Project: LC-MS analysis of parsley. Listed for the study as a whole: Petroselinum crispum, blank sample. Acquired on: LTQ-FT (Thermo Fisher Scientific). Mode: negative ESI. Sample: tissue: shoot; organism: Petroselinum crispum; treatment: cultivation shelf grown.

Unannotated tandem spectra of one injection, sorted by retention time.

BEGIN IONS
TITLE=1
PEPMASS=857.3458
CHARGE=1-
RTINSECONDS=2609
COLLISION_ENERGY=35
311.075 88
347.309 99
357.344 61
501.369 41
519.466 145
551.354 64
579.297 37
681.367 257
682.389 65
700.439 82
795.513 46
812.499 37
838.352 46
839.449 999
END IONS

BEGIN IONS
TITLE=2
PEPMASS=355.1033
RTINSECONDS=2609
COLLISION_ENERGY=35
127.056 80
153.965 70
159.143 58
193.082 999
217.208 104
222.098 175
263.994 72
283.157 154
295.201 177
308.256 55
323.403 73
325.345 95
336.026 126
340.273 806
END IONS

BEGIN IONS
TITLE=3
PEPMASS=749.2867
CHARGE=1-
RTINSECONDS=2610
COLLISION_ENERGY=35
269.246 165
393.200 73
491.487 59
563.245 999
573.173 242
615.288 55
661.554 99
662.596 85
687.083 55
699.150 51
704.969 269
705.711 113
731.065 106
739.280 58
END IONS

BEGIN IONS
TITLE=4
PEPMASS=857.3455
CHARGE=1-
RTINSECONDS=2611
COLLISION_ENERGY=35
311.033 81
347.296 74
357.304 66
519.369 194
551.464 88
579.509 76
681.485 437
735.101 74
797.483 77
813.487 62
824.359 70
827.388 65
838.694 98
839.471 999
END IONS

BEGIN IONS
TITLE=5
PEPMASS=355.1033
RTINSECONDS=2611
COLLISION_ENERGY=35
128.051 152
149.157 175
181.194 43
193.102 675
211.108 153
253.266 73
295.306 72
311.145 265
316.965 44
323.255 336
325.352 132
336.140 148
337.188 91
340.161 999
END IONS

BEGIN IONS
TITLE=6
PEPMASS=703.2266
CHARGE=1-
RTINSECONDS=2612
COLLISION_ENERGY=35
363.449 104
364.379 117
508.527 93
525.289 175
526.393 570
527.437 100
546.424 94
563.288 152
570.437 120
640.068 91
645.348 102
666.900 88
684.399 999
685.512 286
END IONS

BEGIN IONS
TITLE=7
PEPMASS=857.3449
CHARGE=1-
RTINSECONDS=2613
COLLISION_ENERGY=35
310.952 138
347.332 70
519.344 201
615.270 52
681.582 253
694.073 70
694.939 53
735.342 52
797.479 96
812.269 83
824.267 67
827.151 105
838.160 105
839.431 999
END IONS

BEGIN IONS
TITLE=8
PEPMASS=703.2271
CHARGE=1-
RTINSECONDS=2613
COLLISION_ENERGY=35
347.423 134
431.266 81
511.479 102
525.420 216
526.371 852
603.516 152
607.063 122
611.427 128
612.256 77
640.628 116
659.679 98
673.520 121
684.606 999
685.720 105
END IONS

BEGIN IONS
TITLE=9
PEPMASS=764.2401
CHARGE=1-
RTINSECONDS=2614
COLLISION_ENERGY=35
321.227 56
592.190 60
595.232 54
598.953 56
643.373 163
677.529 155
678.148 999
686.132 61
701.864 48
719.254 36
720.279 189
733.123 41
745.609 53
746.506 62
END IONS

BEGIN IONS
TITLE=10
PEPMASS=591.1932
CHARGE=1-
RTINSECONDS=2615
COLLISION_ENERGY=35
382.080 40
383.409 27
400.337 33
412.688 35
415.486 30
423.903 26
427.123 81
445.243 999
484.109 53
501.471 31
548.479 43
560.263 27
572.243 74
573.330 221
END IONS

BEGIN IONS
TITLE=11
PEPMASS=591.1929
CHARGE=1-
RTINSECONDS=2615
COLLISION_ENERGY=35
297.055 27
381.776 38
389.201 24
401.135 24
424.260 25
427.294 116
445.311 999
503.136 41
504.029 30
531.697 20
547.368 28
560.491 37
573.189 89
END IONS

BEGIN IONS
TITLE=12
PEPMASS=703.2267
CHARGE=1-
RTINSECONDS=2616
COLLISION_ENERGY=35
247.259 129
363.310 126
524.943 169
526.417 955
527.526 218
563.240 302
617.605 175
622.646 190
641.759 201
658.888 346
667.336 216
684.445 999
685.364 360
689.317 111
END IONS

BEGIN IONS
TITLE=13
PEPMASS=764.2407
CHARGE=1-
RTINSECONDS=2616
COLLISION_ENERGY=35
577.181 61
592.320 81
599.406 167
600.452 85
643.275 181
674.150 61
677.986 999
718.716 86
719.751 106
720.471 60
742.025 76
745.558 68
746.522 171
751.980 83
END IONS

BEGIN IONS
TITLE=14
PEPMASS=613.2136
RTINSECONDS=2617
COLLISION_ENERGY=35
373.188 142
399.149 275
417.311 732
436.257 216
440.420 129
447.238 111
451.462 205
457.175 332
458.245 243
511.556 96
539.311 134
551.421 195
569.344 999
595.317 567
END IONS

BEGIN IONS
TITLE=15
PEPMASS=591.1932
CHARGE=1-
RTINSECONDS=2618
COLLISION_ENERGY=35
399.293 27
400.403 25
411.085 22
415.346 27
427.150 126
445.271 999
467.190 30
475.319 22
503.081 62
530.343 24
531.710 20
545.281 26
547.328 35
573.366 74
END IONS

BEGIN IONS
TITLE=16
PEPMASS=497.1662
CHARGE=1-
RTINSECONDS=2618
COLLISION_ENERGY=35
162.970 999
171.014 117
177.029 57
189.081 225
195.111 100
219.125 54
236.988 64
273.144 132
315.245 68
325.146 105
333.174 596
451.368 70
478.497 57
479.288 593
END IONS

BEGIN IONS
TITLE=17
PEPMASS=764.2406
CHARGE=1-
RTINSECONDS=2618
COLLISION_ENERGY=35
556.119 46
592.389 145
599.299 66
600.193 81
659.967 56
674.082 66
677.563 118
678.170 999
719.562 83
720.322 92
732.743 88
741.806 75
745.918 182
746.590 66
END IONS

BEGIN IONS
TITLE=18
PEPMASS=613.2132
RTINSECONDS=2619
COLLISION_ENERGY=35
399.144 789
417.304 630
437.119 115
451.104 74
458.217 64
459.302 191
539.436 297
545.545 76
553.072 81
568.730 126
569.419 999
583.322 60
594.193 56
595.223 508
END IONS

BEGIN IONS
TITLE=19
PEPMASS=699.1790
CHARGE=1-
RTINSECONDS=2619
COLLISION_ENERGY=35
357.258 110
359.408 90
361.232 101
504.414 89
522.306 164
523.412 70
535.357 68
618.582 99
619.569 73
654.499 85
666.396 160
668.658 81
680.446 999
681.389 142
END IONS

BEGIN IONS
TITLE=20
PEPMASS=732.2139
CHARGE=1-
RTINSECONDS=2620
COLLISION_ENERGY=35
269.151 221
283.959 66
299.053 292
462.364 109
545.376 190
563.372 630
569.155 92
571.238 74
593.256 127
605.277 424
687.790 129
688.483 999
713.231 99
714.247 221
END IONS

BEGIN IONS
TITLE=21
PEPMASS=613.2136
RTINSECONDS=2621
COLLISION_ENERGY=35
373.229 236
399.332 264
417.303 999
451.496 158
457.168 322
458.388 672
507.540 103
522.916 120
539.226 229
551.465 256
569.364 935
576.428 117
594.717 637
595.393 235
END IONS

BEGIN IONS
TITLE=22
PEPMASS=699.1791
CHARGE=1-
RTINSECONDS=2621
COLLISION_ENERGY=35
361.386 106
504.385 239
521.473 129
522.494 266
523.589 157
618.574 86
638.459 194
639.460 75
662.263 79
666.356 189
667.535 227
668.717 80
680.480 999
681.326 431
END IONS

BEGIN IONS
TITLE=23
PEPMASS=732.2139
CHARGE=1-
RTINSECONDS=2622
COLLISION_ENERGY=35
269.151 64
284.188 34
299.163 178
462.158 71
545.341 70
555.542 39
563.331 150
593.279 143
605.329 152
617.391 33
683.749 39
687.757 195
688.371 999
713.286 97
END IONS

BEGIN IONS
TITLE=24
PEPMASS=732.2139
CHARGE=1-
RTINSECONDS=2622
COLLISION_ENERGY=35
269.087 310
284.069 476
299.135 947
300.110 345
417.185 325
546.267 350
563.268 999
564.400 298
593.166 418
605.170 253
673.032 213
689.005 556
689.625 557
715.278 519
END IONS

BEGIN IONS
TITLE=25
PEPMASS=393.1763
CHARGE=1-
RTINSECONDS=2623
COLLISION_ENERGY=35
178.924 44
231.072 37
248.797 34
300.207 68
305.216 60
313.341 29
331.175 105
333.272 33
345.218 81
347.191 681
349.193 999
350.923 44
374.361 53
375.348 66
END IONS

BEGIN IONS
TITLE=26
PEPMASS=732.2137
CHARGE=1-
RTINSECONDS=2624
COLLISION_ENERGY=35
269.021 31
284.074 41
299.130 192
443.469 22
545.174 65
563.334 197
569.432 33
593.253 132
605.441 129
645.060 23
671.280 26
683.174 35
688.308 999
713.524 37
END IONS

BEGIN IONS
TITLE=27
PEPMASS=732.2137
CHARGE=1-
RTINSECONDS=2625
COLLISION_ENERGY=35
269.123 578
284.055 397
299.292 832
546.334 458
563.247 668
564.209 368
593.341 384
594.194 520
605.370 920
606.474 281
688.733 423
689.444 999
714.609 436
715.405 700
END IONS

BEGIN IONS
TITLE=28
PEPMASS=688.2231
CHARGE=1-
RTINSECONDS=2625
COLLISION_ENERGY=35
269.068 539
311.127 38
443.165 54
538.282 23
545.226 258
556.299 254
563.241 999
605.396 49
END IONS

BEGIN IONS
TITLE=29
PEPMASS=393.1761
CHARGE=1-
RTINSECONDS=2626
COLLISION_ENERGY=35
178.864 87
184.923 59
229.235 64
231.161 75
299.947 59
307.243 60
313.233 105
333.314 99
345.249 230
347.222 489
348.167 232
349.193 999
351.388 70
375.261 203
END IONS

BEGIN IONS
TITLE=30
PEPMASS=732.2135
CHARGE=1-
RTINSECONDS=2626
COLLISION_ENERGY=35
269.084 404
284.148 583
299.098 980
300.136 317
340.948 275
462.124 224
546.328 421
563.408 247
564.258 384
593.392 413
687.407 220
689.324 999
714.249 363
715.358 899
END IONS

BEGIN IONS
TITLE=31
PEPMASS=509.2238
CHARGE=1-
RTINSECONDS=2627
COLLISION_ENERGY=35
328.758 30
347.233 53
365.212 23
463.259 999
491.417 68
END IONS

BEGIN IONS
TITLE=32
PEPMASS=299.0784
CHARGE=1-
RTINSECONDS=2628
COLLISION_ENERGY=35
212.109 44
239.059 618
240.160 167
255.109 999
256.132 62
257.140 34
269.006 31
284.129 45
END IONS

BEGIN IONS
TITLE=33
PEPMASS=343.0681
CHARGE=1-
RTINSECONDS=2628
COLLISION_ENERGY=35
103.002 35
255.094 999
299.142 529
END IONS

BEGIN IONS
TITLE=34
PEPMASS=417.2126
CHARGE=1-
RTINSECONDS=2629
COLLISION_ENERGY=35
149.056 170
166.942 261
178.983 641
207.074 221
237.087 312
255.132 214
293.247 626
313.153 204
370.920 939
373.219 999
381.244 208
384.935 211
399.177 718
400.035 184
END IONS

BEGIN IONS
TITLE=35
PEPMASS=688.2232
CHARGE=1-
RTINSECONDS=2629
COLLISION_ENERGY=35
269.126 504
311.110 36
431.273 35
443.271 43
545.284 436
556.261 235
563.225 999
605.357 65
END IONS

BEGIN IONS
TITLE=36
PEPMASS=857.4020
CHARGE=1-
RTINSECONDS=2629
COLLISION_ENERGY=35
357.435 81
501.438 51
519.457 170
663.607 39
677.527 38
681.517 356
695.485 51
735.319 34
768.349 147
777.526 25
797.401 61
813.406 31
821.422 39
839.459 999
END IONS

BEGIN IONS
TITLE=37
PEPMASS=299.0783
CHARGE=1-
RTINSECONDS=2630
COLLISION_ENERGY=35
212.158 53
239.077 584
240.133 174
255.102 999
256.091 54
257.140 35
269.037 35
284.148 40
END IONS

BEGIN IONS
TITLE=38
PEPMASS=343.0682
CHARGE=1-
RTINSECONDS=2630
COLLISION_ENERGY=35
102.999 36
255.077 999
299.051 592
END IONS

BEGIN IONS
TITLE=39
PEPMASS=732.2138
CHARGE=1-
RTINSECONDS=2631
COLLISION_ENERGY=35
299.220 249
301.105 278
417.245 427
565.586 273
571.649 319
572.476 284
595.633 271
613.327 429
643.297 248
688.142 225
690.458 846
715.555 224
716.508 999
717.409 245
END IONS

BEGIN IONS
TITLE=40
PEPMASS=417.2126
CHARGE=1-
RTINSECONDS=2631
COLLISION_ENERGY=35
148.965 626
160.953 250
179.121 395
220.892 182
233.209 239
235.219 446
237.126 745
285.203 279
293.127 265
295.218 458
329.310 449
371.086 999
373.301 631
399.045 416
END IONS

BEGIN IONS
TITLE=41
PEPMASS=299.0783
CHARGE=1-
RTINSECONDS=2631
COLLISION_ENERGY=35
212.163 48
239.055 563
240.102 146
255.100 999
256.180 50
257.159 32
284.089 49
END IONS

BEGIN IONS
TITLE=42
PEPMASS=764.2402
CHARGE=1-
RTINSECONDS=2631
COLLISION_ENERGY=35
399.281 21
430.802 36
473.287 999
515.148 77
595.264 24
596.486 27
639.462 23
678.657 27
717.208 25
720.622 32
721.225 105
729.009 29
746.231 24
747.316 105
END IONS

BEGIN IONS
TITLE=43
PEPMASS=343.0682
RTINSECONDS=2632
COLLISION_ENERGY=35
103.049 32
241.070 33
255.096 999
299.165 517
END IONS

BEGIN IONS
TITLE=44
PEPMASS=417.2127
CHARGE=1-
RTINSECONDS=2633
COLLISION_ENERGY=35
149.038 131
233.159 198
289.983 145
292.994 740
295.280 169
297.238 259
329.095 278
341.182 197
357.337 265
367.407 127
371.067 487
373.204 999
381.221 161
399.001 495
END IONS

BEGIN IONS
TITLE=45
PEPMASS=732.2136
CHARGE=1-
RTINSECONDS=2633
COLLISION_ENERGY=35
301.204 88
545.801 82
553.024 104
558.363 85
565.252 106
595.170 155
613.210 312
672.206 130
688.605 115
689.422 107
690.373 291
708.024 81
716.244 999
717.583 128
END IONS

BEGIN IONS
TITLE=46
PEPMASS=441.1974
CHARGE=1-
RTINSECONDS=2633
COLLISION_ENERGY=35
219.086 907
233.281 334
242.172 534
296.141 391
297.044 494
307.209 999
308.254 454
311.253 509
313.281 737
345.091 819
397.120 927
423.176 962
424.058 625
426.276 996
END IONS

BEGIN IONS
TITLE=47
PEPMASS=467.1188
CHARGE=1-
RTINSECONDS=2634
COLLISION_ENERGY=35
286.320 21
303.253 40
304.305 92
335.275 127
421.186 999
423.119 26
448.409 43
END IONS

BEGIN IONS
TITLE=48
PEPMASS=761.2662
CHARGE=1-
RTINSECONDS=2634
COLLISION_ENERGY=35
505.236 40
553.246 999
599.311 26
701.302 28
714.513 97
715.297 29
717.390 123
725.377 37
743.313 34
END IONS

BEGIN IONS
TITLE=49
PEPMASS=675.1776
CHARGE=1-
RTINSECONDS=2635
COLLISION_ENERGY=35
252.748 106
359.299 157
505.499 228
513.433 112
528.995 169
535.286 216
553.380 999
556.310 96
599.440 230
615.421 312
631.596 209
642.541 185
656.399 118
657.456 905
END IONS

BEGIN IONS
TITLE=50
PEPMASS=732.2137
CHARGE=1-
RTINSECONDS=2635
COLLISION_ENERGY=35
299.229 112
300.046 156
347.085 131
399.158 294
565.073 224
569.032 148
571.465 593
595.202 396
613.571 129
643.140 109
662.161 146
690.446 979
715.440 311
716.208 999
END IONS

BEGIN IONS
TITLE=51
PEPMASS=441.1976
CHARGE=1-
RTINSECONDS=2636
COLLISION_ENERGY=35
214.850 600
255.198 579
312.997 874
342.965 441
349.021 379
365.308 427
394.654 487
395.298 999
397.138 587
405.042 718
407.402 624
410.963 446
423.449 583
426.379 410
END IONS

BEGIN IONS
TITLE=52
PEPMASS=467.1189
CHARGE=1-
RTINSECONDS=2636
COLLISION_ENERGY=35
160.924 42
285.171 26
286.316 85
287.297 26
303.343 114
304.281 167
305.243 27
335.204 712
377.153 29
421.229 999
422.325 50
423.280 49
448.347 167
449.344 90
END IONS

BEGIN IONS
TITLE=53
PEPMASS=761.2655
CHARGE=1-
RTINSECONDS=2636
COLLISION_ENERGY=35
553.269 999
597.502 21
713.906 37
714.783 87
716.863 24
717.538 84
725.239 32
743.386 32
END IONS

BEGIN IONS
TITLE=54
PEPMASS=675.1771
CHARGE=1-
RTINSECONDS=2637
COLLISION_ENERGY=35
337.360 238
345.340 257
401.346 181
487.341 180
513.313 547
535.260 210
553.236 999
555.292 309
599.384 209
602.054 270
615.280 851
631.514 352
656.452 386
657.448 699
END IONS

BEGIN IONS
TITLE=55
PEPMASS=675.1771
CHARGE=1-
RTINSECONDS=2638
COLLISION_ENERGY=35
475.000 183
514.307 345
554.218 234
556.318 230
576.760 259
586.132 289
590.081 489
600.532 264
614.804 267
615.875 355
639.760 220
643.662 292
656.313 187
657.586 999
END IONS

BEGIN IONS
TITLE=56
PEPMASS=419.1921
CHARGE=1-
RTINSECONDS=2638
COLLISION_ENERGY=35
238.978 60
253.730 52
255.203 93
283.272 195
287.071 229
289.027 117
293.029 56
313.225 57
345.125 134
358.366 59
374.869 179
384.733 54
401.225 999
404.252 101
END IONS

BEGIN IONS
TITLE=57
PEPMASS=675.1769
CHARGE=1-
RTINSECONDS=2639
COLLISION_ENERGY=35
383.264 999
487.147 67
513.408 82
535.443 94
553.385 216
557.792 86
565.302 64
569.414 95
581.758 63
585.284 206
587.154 130
631.328 393
643.313 191
657.491 186
END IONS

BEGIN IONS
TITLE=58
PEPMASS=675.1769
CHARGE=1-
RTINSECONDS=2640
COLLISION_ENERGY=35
343.204 513
363.213 346
384.188 169
476.283 420
487.387 233
488.553 216
535.219 213
541.205 209
556.458 300
616.344 759
626.071 177
632.467 342
657.676 956
658.472 999
END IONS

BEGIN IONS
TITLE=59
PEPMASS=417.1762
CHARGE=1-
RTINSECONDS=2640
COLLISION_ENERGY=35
149.038 333
165.103 152
233.062 197
255.144 451
285.286 152
293.087 134
345.147 235
357.261 204
362.205 156
373.369 999
389.026 120
397.152 142
399.269 582
402.166 141
END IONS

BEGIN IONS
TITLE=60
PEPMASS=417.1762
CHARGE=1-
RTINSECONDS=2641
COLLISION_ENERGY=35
160.977 263
185.102 81
275.250 81
281.189 86
287.169 625
298.327 72
304.182 69
347.128 136
359.306 86
361.206 113
369.384 97
375.265 243
388.366 94
401.248 999
END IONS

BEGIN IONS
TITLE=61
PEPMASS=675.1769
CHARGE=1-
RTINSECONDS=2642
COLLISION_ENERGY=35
334.926 351
512.560 181
515.420 227
585.347 202
590.532 339
613.382 219
616.502 544
632.271 436
644.430 460
646.485 265
654.905 278
657.214 294
657.942 999
658.595 280
END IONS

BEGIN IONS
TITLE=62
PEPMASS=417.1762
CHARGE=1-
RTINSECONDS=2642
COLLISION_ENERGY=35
148.947 113
160.969 187
167.133 144
191.074 165
206.977 126
255.167 325
285.071 368
329.089 359
342.333 152
345.159 183
354.328 154
355.346 121
373.352 999
399.184 420
END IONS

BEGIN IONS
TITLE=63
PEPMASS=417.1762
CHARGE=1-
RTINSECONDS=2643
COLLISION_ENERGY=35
183.112 167
233.235 97
257.125 135
281.237 64
283.006 190
287.222 999
331.373 110
343.330 92
345.121 91
373.296 355
375.289 257
377.170 107
392.422 58
401.227 686
END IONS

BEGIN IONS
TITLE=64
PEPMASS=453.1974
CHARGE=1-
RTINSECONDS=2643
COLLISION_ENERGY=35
157.122 193
161.021 153
174.990 343
245.114 77
277.158 746
321.346 112
335.099 115
373.385 153
391.193 340
393.300 753
406.261 95
407.289 661
417.194 90
435.247 999
END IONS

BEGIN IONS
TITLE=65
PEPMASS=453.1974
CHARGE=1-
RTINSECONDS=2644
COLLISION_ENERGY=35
156.848 129
159.148 62
161.094 182
175.072 394
245.222 73
277.216 597
319.341 77
373.238 68
391.454 117
393.307 491
407.330 844
409.435 64
417.025 107
435.296 999
END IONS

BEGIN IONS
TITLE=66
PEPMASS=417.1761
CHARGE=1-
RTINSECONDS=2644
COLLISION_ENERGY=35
162.972 142
191.023 115
209.133 120
240.974 255
250.991 215
252.970 254
255.211 404
285.154 481
317.060 124
329.390 223
369.282 128
373.278 999
374.213 124
399.306 315
END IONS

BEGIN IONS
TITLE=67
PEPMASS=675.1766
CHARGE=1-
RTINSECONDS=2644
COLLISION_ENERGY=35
297.319 43
335.099 49
383.247 97
384.154 46
385.268 174
557.383 52
590.392 40
615.232 72
616.941 155
633.419 999
639.546 48
644.680 47
645.347 45
659.416 537
END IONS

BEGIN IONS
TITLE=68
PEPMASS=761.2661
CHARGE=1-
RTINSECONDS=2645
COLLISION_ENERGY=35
553.139 999
553.739 30
584.601 26
599.319 69
689.334 21
701.472 24
714.064 85
714.859 128
716.806 35
717.516 41
724.567 22
725.347 97
742.948 53
END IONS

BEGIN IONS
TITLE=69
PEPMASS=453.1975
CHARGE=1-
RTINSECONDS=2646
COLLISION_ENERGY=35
156.950 121
159.059 33
161.047 178
175.068 327
200.997 28
277.221 633
335.264 151
347.399 32
391.202 74
393.318 268
406.104 46
407.294 999
433.913 31
435.297 659
END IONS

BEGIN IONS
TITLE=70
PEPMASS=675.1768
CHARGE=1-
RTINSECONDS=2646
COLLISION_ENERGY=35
383.161 321
384.229 257
385.286 222
501.599 41
587.093 39
589.331 52
590.304 34
593.590 31
617.716 41
633.421 999
641.296 43
645.448 95
658.547 64
659.336 180
END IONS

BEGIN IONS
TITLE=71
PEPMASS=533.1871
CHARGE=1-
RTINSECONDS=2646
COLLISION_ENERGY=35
161.130 177
179.131 184
253.142 614
298.297 149
341.236 337
353.372 282
371.321 176
461.066 187
487.387 765
489.269 999
491.371 176
503.287 206
515.336 196
517.126 268
END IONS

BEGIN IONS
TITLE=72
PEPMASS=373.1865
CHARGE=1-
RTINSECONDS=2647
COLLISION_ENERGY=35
113.042 122
142.988 265
160.900 297
178.942 999
207.161 62
313.199 496
327.114 592
329.134 451
341.309 135
343.204 321
353.243 87
355.164 337
357.088 135
358.287 88
END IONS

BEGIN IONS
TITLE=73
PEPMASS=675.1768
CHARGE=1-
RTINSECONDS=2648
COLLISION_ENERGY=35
383.085 373
384.193 322
385.185 363
556.381 53
557.323 89
577.859 55
588.853 118
591.371 69
617.357 72
633.409 999
645.377 76
647.174 58
658.412 143
659.355 150
END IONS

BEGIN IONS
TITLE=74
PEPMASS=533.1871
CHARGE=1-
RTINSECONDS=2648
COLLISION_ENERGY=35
253.233 116
275.120 87
301.315 271
341.117 347
353.190 598
371.053 131
401.407 83
423.187 103
432.270 267
471.465 105
487.248 108
489.118 391
501.149 476
515.323 999
END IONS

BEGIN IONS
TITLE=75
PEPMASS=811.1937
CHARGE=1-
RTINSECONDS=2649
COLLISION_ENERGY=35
635.488 30
731.525 28
767.236 999
END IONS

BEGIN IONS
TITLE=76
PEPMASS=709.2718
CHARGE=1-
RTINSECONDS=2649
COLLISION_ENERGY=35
384.270 61
389.341 49
399.327 67
437.138 51
519.873 47
533.250 234
545.634 65
620.784 48
649.303 300
659.203 141
673.460 95
677.275 224
679.384 71
691.267 999
END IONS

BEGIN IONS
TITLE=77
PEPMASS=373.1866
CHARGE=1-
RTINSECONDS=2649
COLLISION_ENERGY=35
112.930 244
118.896 223
143.037 345
149.067 123
160.978 419
178.947 999
193.204 64
211.235 137
313.213 677
327.214 419
329.286 250
343.341 374
355.307 181
358.312 69
END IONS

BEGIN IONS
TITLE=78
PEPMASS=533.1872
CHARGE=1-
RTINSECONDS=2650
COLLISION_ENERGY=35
341.339 310
353.133 403
371.198 731
379.013 199
401.431 218
403.389 180
429.170 214
471.556 199
487.137 784
488.073 277
489.344 513
490.120 180
491.720 263
515.480 999
END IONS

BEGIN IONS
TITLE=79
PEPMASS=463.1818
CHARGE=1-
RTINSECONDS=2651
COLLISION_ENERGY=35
173.026 23
174.946 79
178.966 31
191.129 31
193.085 419
235.064 180
257.308 24
300.097 191
301.060 999
331.161 47
337.195 181
403.196 43
417.242 207
445.240 60
END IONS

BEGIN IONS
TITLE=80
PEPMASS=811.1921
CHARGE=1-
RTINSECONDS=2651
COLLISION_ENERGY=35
635.509 34
731.574 30
767.242 999
END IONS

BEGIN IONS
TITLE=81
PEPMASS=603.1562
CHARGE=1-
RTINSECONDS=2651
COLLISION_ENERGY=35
417.440 204
426.128 210
429.200 662
447.241 819
449.250 242
459.187 142
490.359 98
512.178 105
557.241 225
559.133 999
566.872 118
584.345 105
585.469 411
593.511 204
END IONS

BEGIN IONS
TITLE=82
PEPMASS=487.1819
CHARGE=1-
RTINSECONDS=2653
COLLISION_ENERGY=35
369.241 44
387.159 135
401.254 199
423.269 21
441.120 39
443.165 999
451.462 25
469.150 221
END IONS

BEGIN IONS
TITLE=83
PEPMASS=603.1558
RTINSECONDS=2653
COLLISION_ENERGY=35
173.035 229
401.320 146
403.347 267
417.371 218
427.288 111
429.190 484
446.382 108
447.297 620
456.138 98
471.307 214
473.551 108
559.437 999
567.222 233
585.310 326
END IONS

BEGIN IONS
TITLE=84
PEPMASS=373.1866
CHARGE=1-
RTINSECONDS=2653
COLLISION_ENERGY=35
112.960 237
118.988 119
143.040 149
160.950 234
178.939 753
193.164 187
219.281 108
313.259 999
325.226 120
327.228 424
329.335 219
341.060 141
343.363 453
355.229 470
END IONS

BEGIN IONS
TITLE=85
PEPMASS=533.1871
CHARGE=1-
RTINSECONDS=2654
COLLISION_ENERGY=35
223.205 187
232.252 121
276.173 121
327.194 133
329.140 351
353.384 190
355.117 137
371.310 757
377.069 140
403.668 338
415.254 999
488.325 228
491.141 125
515.604 889
END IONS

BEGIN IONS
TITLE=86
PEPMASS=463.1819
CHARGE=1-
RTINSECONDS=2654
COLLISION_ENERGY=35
149.086 35
173.097 26
175.013 46
191.102 45
193.107 502
235.074 296
300.066 216
301.145 999
331.212 145
337.158 110
343.215 44
403.309 33
417.286 324
445.434 149
END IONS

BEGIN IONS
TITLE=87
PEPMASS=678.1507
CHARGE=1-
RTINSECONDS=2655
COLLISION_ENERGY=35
306.216 167
336.113 135
337.177 198
479.294 114
502.374 511
513.100 261
515.484 200
600.433 135
616.815 379
633.722 999
634.484 177
655.957 139
659.286 271
660.450 352
END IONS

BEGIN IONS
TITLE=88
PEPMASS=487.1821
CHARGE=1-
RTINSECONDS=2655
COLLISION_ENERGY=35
307.789 26
333.350 21
369.203 62
387.320 141
401.348 299
427.253 34
440.974 72
443.190 999
469.194 175
END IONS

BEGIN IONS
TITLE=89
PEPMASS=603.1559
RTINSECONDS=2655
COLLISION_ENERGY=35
173.127 70
315.246 130
399.224 134
403.204 196
417.393 78
429.270 932
441.498 64
447.227 999
557.271 182
558.838 114
559.450 606
567.471 102
584.338 127
585.317 99
END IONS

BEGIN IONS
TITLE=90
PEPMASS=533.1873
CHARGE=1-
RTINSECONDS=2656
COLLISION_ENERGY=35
206.122 190
206.794 223
208.154 197
294.040 228
353.247 365
354.315 372
372.207 328
415.266 999
419.987 289
447.242 204
448.174 388
471.247 257
473.281 200
492.502 206
END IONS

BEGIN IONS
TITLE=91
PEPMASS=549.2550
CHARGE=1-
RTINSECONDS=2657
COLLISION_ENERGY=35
373.245 999
461.251 24
469.279 40
487.408 37
489.351 55
503.359 48
505.173 45
506.725 31
531.366 103
END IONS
